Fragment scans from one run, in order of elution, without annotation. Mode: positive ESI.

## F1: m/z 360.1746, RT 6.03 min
81.0704[1], 83.0856[1], 91.0544[1], 97.0694[2], 97.1008[4], 105.0327[26], 106.0369[1], 107.0840[2], 109.1022[2], 125.0946[5], 127.1102[6], 128.1130[1], 135.1109[1], 145.1186[2], 147.1162[1], 149.0578[100], 150.0611[8], 163.0716[2], 173.1264[1], 201.1454[16], 217.1403[10], 218.1425[1], 343.2401[4], 344.2453[1]

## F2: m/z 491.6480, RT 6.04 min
95.0485[1], 105.0327[40], 106.0361[3], 149.0578[64], 150.0611[7], 160.9895[2], 178.9989[4], 197.0095[7], 215.0194[11], 249.0397[2], 267.0503[6], 273.0732[3], 285.0599[9], 334.0911[100], 335.0938[12], 336.0893[2], 345.0585[4], 371.0742[13], 372.0779[3], 389.0844[9], 390.0871[2], 475.0984[30], 476.1022[9], 477.1029[2]

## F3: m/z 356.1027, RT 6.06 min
77.0398[1], 95.0491[2], 105.0325[43], 106.0366[2], 119.0480[11], 149.0574[100], 150.0609[3], 160.9893[2], 178.9987[4], 197.0096[7], 215.0181[9], 267.0504[3], 285.0581[4], 311.0756[5]

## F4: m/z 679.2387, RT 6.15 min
125.0923[1], 133.0848[1], 149.0555[2], 162.1085[2], 227.1228[1], 243.0986[1], 245.2243[1], 263.2303[2], 335.2087[1], 337.0979[61], 337.2302[2], 337.2686[1], 338.1002[12], 339.1057[1], 363.1175[2], 363.1660[1], 363.2104[2], 365.0775[3], 365.1286[100], 365.1880[2], 365.2213[4], 366.1316[23], 366.2117[1], 367.1374[3], 367.2032[3], 367.2366[4], 411.2294[1], 501.3428[1], 676.3519[1], 677.3596[4], 677.4318[13]

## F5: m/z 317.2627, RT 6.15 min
95.0484[1], 105.0326[38], 106.0353[3], 149.0576[100], 150.0606[10], 151.0622[1]

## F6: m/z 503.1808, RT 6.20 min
99.0427[3], 105.0322[14], 106.0360[1], 149.0574[100], 150.0609[11], 193.0829[4], 282.0780[2], 337.1207[2], 501.2793[1], 501.3290[2]

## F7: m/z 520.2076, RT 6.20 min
99.0437[3], 105.0324[11], 149.0574[100], 150.0606[12], 184.0705[23], 185.0739[1], 193.0816[8], 275.1216[1], 293.0942[1], 333.0892[2], 337.1222[4], 338.1243[1], 403.1314[2], 517.3000[3], 517.3480[1], 518.3025[1]

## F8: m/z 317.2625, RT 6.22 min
69.0709[2], 79.0541[1], 81.0696[5], 83.0859[3], 85.1006[1], 91.0530[2], 93.0697[3], 95.0849[8], 97.0634[1], 97.1002[2], 105.0326[39], 105.0687[2], 106.0356[3], 107.0839[3], 109.1001[6], 111.0809[1], 119.0840[2], 121.1006[2], 123.1150[3], 125.0943[2], 133.0982[3], 135.1149[2], 137.0942[1], 137.1310[2], 141.1257[3], 147.1148[3], 149.0576[100], 150.0614[11], 151.0641[1], 155.1409[2], 161.1297[2], 245.2215[2]

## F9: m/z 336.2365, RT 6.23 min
105.0325[100], 106.0350[11], 109.1012[12], 111.0767[7], 119.0842[22], 126.0982[8], 133.0978[8], 137.0901[10], 137.1299[10], 149.0567[75], 150.0604[26], 151.0615[7], 151.1123[7], 160.9886[13], 178.9971[10], 189.0372[7], 197.0090[23], 203.0546[9], 203.1024[7], 215.0202[36], 215.0619[8], 217.0724[10], 227.0587[8], 229.0720[14], 231.0865[17], 233.0605[7], 245.1029[11], 247.0816[38], 253.2469[8], 259.0797[9], 261.0956[19], 267.0471[12], 285.0568[11], 319.1905[12], 325.1969[10], 334.2092[13]

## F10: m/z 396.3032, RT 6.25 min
81.0696[9], 83.0848[4], 85.0279[100], 86.0311[5], 91.0526[4], 93.0687[5], 95.0846[8], 97.1001[5], 105.0319[4], 105.0690[4], 107.0844[4], 109.1012[7], 117.0650[4], 119.0845[7], 125.0941[5], 133.0990[11], 144.0999[21], 145.0999[5], 147.1142[4], 149.0579[4], 157.0461[5], 209.1167[4], 215.0201[4], 217.1914[5], 235.1985[5], 247.0835[5], 277.0992[5], 337.2202[5], 355.2057[14], 356.2150[4], 369.1909[4], 373.2206[17], 374.2183[6], 379.3054[4], 391.2281[6], 396.3039[78]

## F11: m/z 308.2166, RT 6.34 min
81.0722[7], 83.0860[8], 95.0854[11], 97.0649[8], 105.0421[6], 105.0681[8], 107.0862[10], 109.0272[6], 109.0977[7], 111.0422[10], 111.0681[5], 121.0639[9], 122.0597[7], 135.0782[10], 135.1123[8], 149.0942[7], 153.0918[6], 154.9385[5], 164.1048[100], 165.0908[7], 192.1354[69], 193.1388[7], 195.1368[5], 199.0422[6], 262.2109[8], 288.1911[12], 289.1952[7], 290.2017[21], 293.1998[7], 306.1997[6]

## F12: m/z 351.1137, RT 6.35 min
91.0516[4], 105.0313[5], 105.0688[5], 107.0833[6], 109.0996[4], 123.1133[5], 135.0795[3], 149.0565[4], 151.1096[8], 153.0880[4], 163.1067[4], 165.1257[7], 349.1931[7], 349.2225[5], 351.1123[100]

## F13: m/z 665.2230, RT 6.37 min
335.1241[1], 335.2127[3], 337.0986[74], 337.2266[1], 338.1012[15], 339.1030[2], 351.1137[100], 352.1165[20], 353.1191[3], 371.2049[1], 625.3384[1], 663.3597[2], 663.4073[1]

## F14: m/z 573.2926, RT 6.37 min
95.0845[1], 98.9838[5], 107.0843[2], 109.0996[3], 121.1008[2], 123.1153[2], 125.0934[3], 133.0991[2], 143.1059[1], 155.0072[14], 163.0601[1], 171.1003[2], 173.0195[4], 189.1076[2], 227.1253[3], 239.2335[3], 245.1336[4], 257.2392[2], 261.0336[3], 261.1049[12], 263.0799[1], 275.1221[2], 297.1981[2], 313.2675[100], 314.2713[18], 315.2750[3], 317.0560[1], 333.1984[1], 335.0661[3], 337.0986[25], 338.0979[2], 365.1317[4], 369.2208[1], 393.2318[2], 399.3198[1], 571.3140[2]

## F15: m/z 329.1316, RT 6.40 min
83.0869[2], 95.0499[2], 95.0852[2], 105.0329[31], 106.0324[2], 109.0657[2], 119.0480[40], 119.0825[2], 120.0498[2], 121.0980[2], 133.0966[1], 149.0104[2], 149.0577[100], 150.0620[6], 163.0730[42], 164.0759[5], 215.0196[2], 245.0614[2], 311.1853[1]

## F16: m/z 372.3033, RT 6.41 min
79.0542[2], 81.0330[2], 81.0697[3], 85.0283[100], 85.0995[3], 93.0685[5], 95.0848[6], 97.0981[2], 105.0325[10], 105.0693[2], 109.0988[3], 123.1155[3], 135.1208[2], 144.0998[14], 149.0571[13], 151.1099[5], 152.1141[2], 163.0715[3], 165.1232[2], 167.0212[3], 175.1090[2], 209.0682[5], 211.2038[2], 235.1660[3], 245.0679[3], 247.0849[2], 258.1416[2], 277.2091[2], 278.2136[2], 311.1846[2], 313.2340[13], 314.2375[5], 372.3032[74]

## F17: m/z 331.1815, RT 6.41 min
91.0533[2], 95.0501[1], 105.0320[25], 105.0672[2], 106.0334[1], 107.0852[1], 109.0618[1], 119.0468[8], 137.0945[1], 149.0151[1], 149.0574[100], 150.0605[9], 163.0729[15], 164.0754[2], 197.0109[2], 209.0685[1], 215.0181[2], 220.0852[1], 311.1807[2], 329.1914[1], 331.1809[8]

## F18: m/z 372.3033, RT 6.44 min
81.0701[5], 85.0281[100], 85.1021[3], 86.0302[6], 95.0835[8], 109.0986[5], 125.0933[4], 144.0988[18], 145.1004[5], 147.1170[5], 149.0566[19], 151.1097[5], 153.1252[3], 211.2019[7], 275.1503[3], 313.2320[16], 314.2317[3], 353.9585[3], 370.2266[3], 372.3026[63]

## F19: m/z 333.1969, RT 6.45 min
105.0324[33], 106.0364[2], 121.0627[2], 133.1010[2], 149.0573[100], 150.0593[11], 215.0164[2], 285.0656[2], 331.1807[9], 333.1938[6]

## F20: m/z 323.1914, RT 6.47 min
109.0033[10], 136.9977[100], 138.0021[3], 155.0079[12], 211.0698[4]

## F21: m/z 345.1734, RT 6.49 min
81.0706[4], 95.0468[4], 105.0325[100], 106.0368[12], 109.0988[4], 163.0730[89], 164.0757[18], 215.0360[4], 233.0527[8], 289.1135[23], 345.1726[66]

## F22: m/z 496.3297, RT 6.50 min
86.0961[4], 104.1057[20], 105.1084[2], 124.9980[6], 184.0699[100], 185.0728[6], 186.0737[1], 258.1050[3], 313.2671[5], 314.2710[1], 478.3190[4], 479.3214[1], 496.3302[21]

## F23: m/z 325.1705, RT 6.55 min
95.0802[4], 98.9825[32], 107.0839[6], 110.9820[16], 111.0804[4], 133.0984[4], 136.9960[14], 138.9766[62], 147.1143[4], 156.9867[100], 161.0628[4], 174.9958[6], 197.0059[4], 213.0536[5], 215.0190[12], 323.2086[4]

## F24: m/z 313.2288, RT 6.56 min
95.0489[2], 95.0836[1], 105.0323[35], 106.0368[2], 111.0425[2], 121.0996[1], 125.0583[2], 139.0719[1], 149.0571[100], 150.0606[5], 313.2279[21]

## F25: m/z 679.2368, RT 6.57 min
335.1848[3], 335.2105[3], 337.0977[100], 337.1922[1], 337.2279[2], 338.1013[20], 339.1024[2], 353.1937[1], 365.1286[69], 366.1314[15], 367.1340[2], 677.3261[1]

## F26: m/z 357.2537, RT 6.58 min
77.0394[1], 91.0547[1], 105.0323[67], 105.0694[1], 106.0346[3], 149.0571[1], 163.0725[71], 164.0753[3], 215.0177[1], 293.2065[1], 355.2758[1], 357.2538[100]

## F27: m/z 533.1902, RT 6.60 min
77.0390[1], 95.0473[2], 105.0321[100], 106.0356[8], 149.0558[1], 160.9899[2], 163.0724[74], 164.0755[8], 178.9980[6], 197.0090[9], 209.0628[1], 215.0185[13], 255.0493[1], 295.0801[2], 301.1031[3], 313.0896[2], 319.0432[2], 341.0636[3], 359.0720[5], 362.1203[78], 363.1233[9], 364.1198[2], 381.0898[2], 399.1017[9], 400.1075[2], 417.1154[1], 503.1271[95], 504.1304[31], 505.1307[6], 506.1320[1], 507.1191[2], 521.1367[10], 522.1385[3], 531.3114[1], 531.3536[6]

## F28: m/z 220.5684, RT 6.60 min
77.0395[11], 95.0479[8], 105.0331[71], 106.0358[7], 116.9991[5], 148.9852[4], 150.9820[19], 151.9822[6], 160.9866[16], 168.9912[10], 178.9984[34], 184.0011[5], 197.0078[67], 198.0132[3], 215.0189[100], 216.0257[7]

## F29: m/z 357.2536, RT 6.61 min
95.0497[1], 95.0847[2], 105.0318[99], 106.0341[4], 109.0990[1], 119.0453[1], 125.0947[2], 135.1122[1], 149.0590[2], 163.0723[100], 164.0781[7], 197.0116[1], 215.0169[2], 345.1911[1], 355.2424[3], 355.2735[3], 357.2540[68]

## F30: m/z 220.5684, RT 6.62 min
77.0388[14], 95.0484[23], 105.0321[100], 106.0419[7], 116.9967[5], 119.0503[5], 150.9817[24], 160.9876[13], 168.9913[12], 178.9986[34], 197.0084[65], 215.0181[79], 216.0210[5]

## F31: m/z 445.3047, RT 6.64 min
105.0330[8], 107.0856[2], 109.1016[4], 149.0556[3], 163.0735[4], 227.1196[3], 383.1438[3], 419.1732[7], 437.1781[5], 443.2882[13], 445.3033[100]

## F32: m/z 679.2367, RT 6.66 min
125.0950[1], 149.0545[1], 163.0725[3], 184.0713[1], 227.1240[2], 233.1845[1], 335.2131[3], 336.2193[1], 337.0154[1], 337.0974[100], 337.2281[1], 338.1009[15], 339.1072[1], 341.1966[1], 345.1921[2], 362.2296[1], 363.2046[2], 365.0324[1], 365.1286[81], 365.1865[2], 365.2230[2], 366.1320[17], 367.1339[5], 379.1100[2], 676.3849[12], 676.8904[10], 677.3909[6]

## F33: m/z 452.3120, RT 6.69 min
83.0874[3], 89.0586[19], 101.0940[11], 105.0334[9], 107.0685[6], 111.0422[8], 127.0742[4], 133.0999[3], 137.0594[2], 137.0936[3], 145.1192[28], 149.0565[5], 155.0673[100], 156.0709[10], 157.0831[23], 158.0877[2], 163.0731[5], 163.1298[31], 164.0733[3], 164.1369[3], 173.0780[15], 215.0207[4], 217.1026[13], 229.1388[2], 255.1566[7], 261.1251[5], 295.0657[5], 311.0355[3], 313.1500[2], 317.1888[25], 318.1996[3], 331.1472[8], 430.1948[2], 449.2401[6], 449.2715[6], 450.2476[5]

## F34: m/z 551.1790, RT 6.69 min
105.0324[10], 149.0571[100], 150.0602[10], 163.0731[1], 193.0817[7]

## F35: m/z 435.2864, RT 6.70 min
83.0504[4], 89.0593[21], 101.0938[8], 105.0321[15], 107.0682[9], 107.0865[4], 111.0424[10], 113.0584[6], 133.0977[4], 145.1196[9], 149.0552[6], 149.0935[8], 155.0677[100], 156.0726[10], 157.0837[16], 163.0735[5], 163.1313[21], 173.0774[15], 187.1117[4], 201.1039[5], 217.1017[12], 247.0794[4], 261.1251[7], 266.2776[4], 295.0693[5], 317.1894[9], 433.2448[6]

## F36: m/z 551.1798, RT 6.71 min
105.0325[13], 149.0571[100], 150.0608[10], 163.0716[2], 193.0819[7], 548.3687[1]

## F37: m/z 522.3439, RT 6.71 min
86.0957[4], 104.1054[22], 105.0323[4], 105.1096[1], 121.0983[1], 124.9975[5], 163.0713[2], 184.0695[100], 185.0709[6], 186.0745[1], 258.1058[4], 339.2813[4], 340.2836[1], 362.1178[3], 503.1185[1], 504.1304[1], 504.3306[5], 505.3384[2], 519.2839[1], 519.3181[3], 520.3248[2], 522.3439[17]

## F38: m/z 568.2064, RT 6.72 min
105.0318[12], 149.0572[100], 150.0605[13], 163.0724[2], 193.0813[11], 194.0856[2], 199.1773[2], 227.1714[4], 233.0732[4], 295.0699[2], 340.2491[2], 381.0861[3], 385.1199[2], 451.1275[1], 453.3317[1], 565.2945[2], 565.3208[3], 566.3040[1]

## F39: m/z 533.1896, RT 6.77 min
105.0321[91], 106.0353[8], 149.0569[7], 160.9882[2], 163.0724[100], 164.0759[12], 178.9979[5], 197.0083[9], 209.0613[4], 215.0184[13], 218.0670[1], 240.0861[4], 249.0913[3], 255.0488[2], 295.0792[4], 301.1029[26], 302.1050[3], 313.0879[3], 319.0422[3], 341.0622[3], 359.0728[4], 362.1205[73], 363.1233[10], 364.1160[2], 381.0933[14], 382.0963[3], 399.1031[49], 400.1060[11], 401.1067[2], 503.1272[77], 504.1303[24], 505.1318[4], 507.1212[2], 521.1364[27], 522.1407[8], 523.1437[2]

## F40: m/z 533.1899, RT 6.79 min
99.0791[2], 105.0321[92], 106.0351[7], 149.0571[12], 160.9881[1], 163.0723[100], 164.0756[12], 178.9979[5], 197.0078[9], 209.0607[3], 215.0181[12], 240.0862[4], 249.0905[3], 261.0711[2], 295.0780[3], 301.0317[1], 301.1030[28], 302.1065[2], 313.0891[3], 319.0421[5], 341.0633[3], 359.0721[3], 362.1200[70], 363.1226[8], 364.1161[2], 381.0927[14], 382.0956[4], 399.1029[50], 400.1057[12], 401.1072[2], 503.1266[77], 504.1297[24], 505.1307[5], 521.1374[23], 522.1399[7], 523.1442[1]

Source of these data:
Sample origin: Homo sapiens
Mass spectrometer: maXis
Preparation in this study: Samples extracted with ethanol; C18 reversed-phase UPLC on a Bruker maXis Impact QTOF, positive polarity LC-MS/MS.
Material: feces
Clinical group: healthy late preterm infant
Method: C18 RP-UPLC maXis Impact positive mode
Keywords: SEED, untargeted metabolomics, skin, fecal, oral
